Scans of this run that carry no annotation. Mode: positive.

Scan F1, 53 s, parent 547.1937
[113.1182,29], [205.0966,30], [205.1350,29], [210.0125,29], [233.0781,136], [337.1060,999], [337.1666,39], [338.1080,213], [339.1145,44], [399.0713,35]

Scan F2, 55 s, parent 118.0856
[100.0787,379], [105.0349,190], [118.0873,999]

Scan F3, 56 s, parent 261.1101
[99.0790,148], [167.1026,143], [184.1425,151], [185.1339,148], [189.0466,204], [203.0422,158], [225.1082,176], [243.1455,151], [244.1328,186], [261.1100,999]

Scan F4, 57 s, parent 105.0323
[87.0455,229], [105.0325,999]

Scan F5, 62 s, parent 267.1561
[113.0591,437], [144.9639,503], [185.1149,377], [192.1175,377], [214.0855,470], [219.0735,516], [221.1587,390], [233.0540,384], [250.1605,404], [267.1576,999]

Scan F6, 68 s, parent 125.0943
[83.0093,337], [83.0510,385], [84.9623,289], [97.1003,385], [106.9815,391], [107.0576,259], [125.0978,999]

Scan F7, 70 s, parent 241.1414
[106.0356,459], [107.0740,628], [120.0812,524], [133.0782,475], [137.1008,540], [164.0762,999], [183.0987,709], [197.1120,516], [200.1434,491], [205.1209,556]

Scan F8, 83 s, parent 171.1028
[95.0499,999], [111.0445,805], [124.0854,999], [125.0928,860], [129.9868,860], [132.0004,819], [135.9442,874], [137.0474,999], [139.0373,957], [168.0755,930]

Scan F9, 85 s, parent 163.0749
[75.1036,169], [84.9659,150], [89.0527,166], [91.0523,172], [105.0313,723], [105.0737,78], [130.0502,279], [139.9811,125], [144.1059,166], [163.0736,999]

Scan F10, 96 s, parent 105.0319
[81.0289,177], [86.0598,254], [89.0433,135], [105.0321,999]

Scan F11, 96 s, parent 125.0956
[84.9616,581], [88.9551,596], [101.0337,511], [107.0802,604], [110.9385,325], [125.0936,999]

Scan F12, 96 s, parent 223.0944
[137.0961,222], [141.9583,311], [173.0601,219], [179.0687,199], [187.1164,155], [203.0847,245], [204.0802,210], [205.1210,196], [214.1234,248], [223.0922,999]

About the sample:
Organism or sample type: Homo sapiens
Acquired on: maXis
Preparation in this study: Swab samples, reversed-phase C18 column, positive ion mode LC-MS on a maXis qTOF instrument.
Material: swab, ear
Method: C18 column, positive mode, maXis
Study: Surferbiome Morocco
Accession: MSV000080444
